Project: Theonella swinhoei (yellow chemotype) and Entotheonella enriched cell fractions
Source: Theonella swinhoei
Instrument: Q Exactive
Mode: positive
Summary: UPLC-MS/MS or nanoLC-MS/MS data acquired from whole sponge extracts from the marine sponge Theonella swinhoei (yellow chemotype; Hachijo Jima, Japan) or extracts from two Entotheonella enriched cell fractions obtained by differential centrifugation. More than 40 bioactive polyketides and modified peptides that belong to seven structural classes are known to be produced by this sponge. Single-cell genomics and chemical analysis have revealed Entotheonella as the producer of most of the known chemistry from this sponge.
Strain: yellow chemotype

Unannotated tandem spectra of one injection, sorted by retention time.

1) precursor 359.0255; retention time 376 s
91.057, 100; 359.024, 24; 73.047, 12; 342.998, 12; 285.005, 8; 71.086, 7; 85.101, 5; 102.014, 5

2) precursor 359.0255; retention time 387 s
91.057, 100; 359.025, 31; 73.047, 11; 342.992, 9; 344.974, 8; 57.070, 4

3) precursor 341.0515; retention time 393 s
91.057, 100; 285.007, 20; 73.047, 17; 92.044, 5; 268.976, 4

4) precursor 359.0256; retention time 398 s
91.057, 100; 359.025, 30; 73.047, 14; 344.972, 9; 342.993, 8; 57.070, 7; 71.086, 7; 175.019, 6; 333.226, 6; 355.770, 6

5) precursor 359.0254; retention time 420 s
91.057, 100; 359.024, 19; 73.047, 13; 342.997, 10; 92.043, 8; 85.101, 8; 344.972, 6; 338.420, 6; 92.057, 5; 94.067, 5; 63.991, 4; 52.892, 4

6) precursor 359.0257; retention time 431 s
91.057, 100; 359.025, 27; 73.047, 10; 342.996, 9; 343.992, 7; 92.057, 7; 57.070, 7; 97.101, 5; 283.167, 5

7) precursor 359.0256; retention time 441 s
91.057, 100; 359.023, 32; 73.047, 21; 342.994, 11; 344.972, 7; 57.071, 5; 72.037, 5; 186.120, 4

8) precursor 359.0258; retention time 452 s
91.057, 100; 359.025, 30; 73.047, 14; 342.995, 10; 320.883, 6

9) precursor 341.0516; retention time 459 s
91.057, 100; 285.007, 18; 73.047, 16; 286.008, 10

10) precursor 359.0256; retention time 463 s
91.057, 100; 359.025, 29; 73.047, 11; 342.995, 8; 285.007, 7; 351.811, 7; 73.092, 5; 64.953, 5

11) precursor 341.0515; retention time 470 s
91.057, 100; 73.047, 18; 285.007, 16; 105.072, 5

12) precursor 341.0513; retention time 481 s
91.057, 100; 73.047, 22; 285.007, 18; 105.072, 7

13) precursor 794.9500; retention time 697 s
762.422, 100; 608.324, 55; 763.425, 52; 535.311, 51; 534.323, 47; 732.411, 42; 175.118, 42; 517.298, 36; 733.415, 24; 609.326, 23; 181.084, 22; 485.273, 22; 536.318, 16; 518.302, 16; 764.428, 15; 714.400, 13; 565.319, 10; 163.074, 8; 734.415, 7; 486.277, 7; 610.328, 5; 135.079, 5

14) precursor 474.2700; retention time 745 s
175.074, 100; 219.100, 30; 176.077, 12; 369.125, 7; 234.945, 6; 146.961, 5

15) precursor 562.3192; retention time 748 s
175.074, 100; 105.033, 38; 219.099, 20; 176.077, 18; 92.038, 16; 89.060, 5

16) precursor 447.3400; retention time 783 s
149.022, 100; 383.236, 22; 202.082, 10; 392.061, 10; 390.088, 10; 376.360, 10; 395.239, 10; 192.942, 8; 244.048, 8; 216.096, 7; 167.032, 7; 185.782, 6

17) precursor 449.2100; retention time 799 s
449.210, 100; 149.022, 57; 324.432, 7; 183.627, 5; 180.710, 5; 150.025, 5

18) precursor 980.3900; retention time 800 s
575.256, 100; 403.193, 51; 603.250, 49; 270.121, 47; 557.246, 36; 576.262, 35; 589.273, 32; 655.182, 29; 385.183, 28; 683.180, 27; 717.329, 25; 685.175, 25; 657.180, 25; 306.142, 21; 460.215, 21; 417.210, 18; 478.206, 17; 617.267, 15; 541.251, 14; 559.260, 14; 402.211, 14; 656.183, 14; 387.198, 13; 604.253, 13; 684.186, 12; 347.112, 11; 718.330, 10; 321.130, 9

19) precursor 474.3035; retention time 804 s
237.111, 100; 209.116, 14; 92.037, 12; 411.233, 9; 89.060, 9; 181.047, 7; 393.439, 7; 249.241, 6; 67.930, 6; 67.917, 6; 55.978, 5; 77.077, 5

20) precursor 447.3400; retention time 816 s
149.022, 100; 411.232, 13; 405.268, 10; 293.172, 10; 192.941, 9; 205.219, 8; 146.085, 6; 130.935, 5

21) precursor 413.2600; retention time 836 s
221.115, 100; 395.240, 58; 413.262, 16; 222.118, 15; 396.243, 15; 175.110, 13; 203.104, 11; 301.138, 9; 277.177, 9; 219.085, 9; 221.095, 5

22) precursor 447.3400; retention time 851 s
149.022, 100; 329.253, 8; 338.794, 8; 142.890, 5

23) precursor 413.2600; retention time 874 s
267.120, 100; 285.131, 37; 323.182, 24; 268.124, 14; 219.172, 9; 149.058, 8; 286.134, 5; 324.185, 5; 119.085, 5

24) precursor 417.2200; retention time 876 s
417.221, 100; 268.123, 48; 119.085, 40; 267.120, 23; 286.134, 14; 324.185, 14; 149.022, 7; 269.126, 6; 149.059, 3; 120.088, 3; 376.808, 3; 359.327, 3; 135.079, 3; 192.029, 2; 140.109, 2

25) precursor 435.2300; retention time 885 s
435.231, 100; 149.022, 64; 135.080, 8; 364.838, 6; 332.012, 5; 419.463, 5; 352.075, 5; 167.032, 4; 208.914, 4; 150.026, 4; 176.828, 4; 136.082, 4; 170.899, 4

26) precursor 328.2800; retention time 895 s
98.984, 100; 174.991, 14; 328.281, 13

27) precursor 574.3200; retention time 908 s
438.193, 100; 437.190, 35; 439.197, 25; 160.074, 12; 440.198, 6

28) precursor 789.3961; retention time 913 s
375.195, 100; 376.199, 27; 358.192, 13; 319.133, 7; 377.199, 5; 211.076, 5; 222.831, 4

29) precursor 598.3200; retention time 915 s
309.276, 100; 310.279, 12

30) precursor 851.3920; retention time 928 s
437.190, 100; 438.190, 30; 92.037, 12; 781.964, 7; 658.936, 6; 78.004, 5

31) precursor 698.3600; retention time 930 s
474.375, 100; 460.359, 90; 236.147, 40; 456.363, 35; 442.350, 34; 475.378, 34; 461.364, 25; 457.367, 13; 309.276, 11; 443.352, 10; 537.480, 4

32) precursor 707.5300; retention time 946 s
564.502, 100; 565.506, 33; 563.498, 19; 309.275, 9; 240.238, 5; 566.506, 5; 239.235, 4

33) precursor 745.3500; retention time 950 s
603.529, 100; 604.533, 57; 265.250, 18; 605.536, 14; 308.292, 7; 247.240, 6; 339.286, 6

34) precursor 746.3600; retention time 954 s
603.530, 100; 604.533, 62; 265.250, 21; 605.536, 18; 492.241, 11; 427.218, 9; 308.292, 7; 339.287, 7; 705.439, 7; 247.240, 6; 266.253, 5; 415.219, 4

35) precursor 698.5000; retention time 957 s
474.376, 100; 460.360, 93; 456.363, 39; 475.379, 33; 236.147, 30; 442.349, 26; 461.361, 26; 457.365, 23; 628.427, 19; 504.118, 19; 381.046, 16; 371.692, 16; 279.824, 16; 259.283, 14; 222.161, 13

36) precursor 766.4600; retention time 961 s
577.514, 100; 578.518, 53; 625.510, 44; 603.530, 40; 626.512, 22; 604.532, 19; 265.250, 10; 579.520, 9; 441.232, 4

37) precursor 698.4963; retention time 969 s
119.085, 100; 236.148, 27; 120.088, 13; 460.356, 6; 456.365, 5

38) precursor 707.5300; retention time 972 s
564.502, 100; 565.505, 33; 563.499, 18; 309.276, 11; 307.260, 5; 566.507, 5; 239.235, 5

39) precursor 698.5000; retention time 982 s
474.377, 100; 460.360, 71; 236.146, 37; 442.347, 19; 475.377, 17; 456.361, 12; 412.845, 9; 280.248, 8; 293.243, 8; 198.920, 6

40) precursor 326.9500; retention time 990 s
98.984, 100; 326.949, 68; 263.006, 24; 174.991, 15; 197.944, 9; 251.006, 7; 116.052, 5; 225.974, 5

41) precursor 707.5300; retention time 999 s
564.502, 100; 565.505, 25; 563.499, 18; 309.276, 14; 307.260, 7; 239.234, 5; 566.506, 4; 240.238, 4

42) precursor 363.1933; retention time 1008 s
202.095, 100; 201.087, 25; 156.053, 20; 92.038, 17; 203.098, 16; 140.069, 9; 234.084, 9; 363.195, 8; 169.108, 7; 105.070, 5; 198.226, 4

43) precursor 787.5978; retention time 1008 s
151.074, 100; 179.105, 99; 133.064, 82; 105.069, 19; 180.108, 8; 134.067, 4

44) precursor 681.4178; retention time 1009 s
179.105, 100; 151.074, 93; 133.064, 86; 105.069, 17; 180.108, 11; 152.077, 9; 134.067, 6

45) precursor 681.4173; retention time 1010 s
179.105, 100; 151.074, 87; 133.064, 69; 105.069, 17; 180.109, 13; 152.077, 9; 134.067, 7

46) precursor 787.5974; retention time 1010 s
179.105, 100; 151.074, 94; 133.064, 75; 180.108, 18; 105.069, 14; 152.077, 12

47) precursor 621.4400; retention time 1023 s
309.276, 100; 310.279, 24; 307.260, 22; 277.213, 8; 233.187, 5; 308.264, 5

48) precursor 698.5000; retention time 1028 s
474.375, 100; 460.359, 90; 456.363, 40; 236.146, 38; 442.349, 32; 475.378, 28; 461.362, 15; 457.367, 11; 443.349, 7; 309.276, 6; 304.376, 6

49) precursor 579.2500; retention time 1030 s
266.082, 100; 320.092, 80; 260.126, 76; 232.131, 36; 292.098, 30; 265.177, 26; 321.096, 17; 267.085, 17; 234.110, 10; 261.129, 10; 290.281, 9; 209.115, 8; 233.134, 8; 249.146, 7; 268.077, 7; 191.105, 4; 288.120, 4

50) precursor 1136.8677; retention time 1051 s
309.275, 100; 310.279, 34; 92.037, 10; 95.085, 4

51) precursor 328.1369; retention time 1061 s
116.052, 100; 328.137, 40; 164.018, 39; 98.984, 17; 149.095, 13; 88.021, 10; 132.047, 10; 150.039, 8; 117.056, 6; 118.048, 4
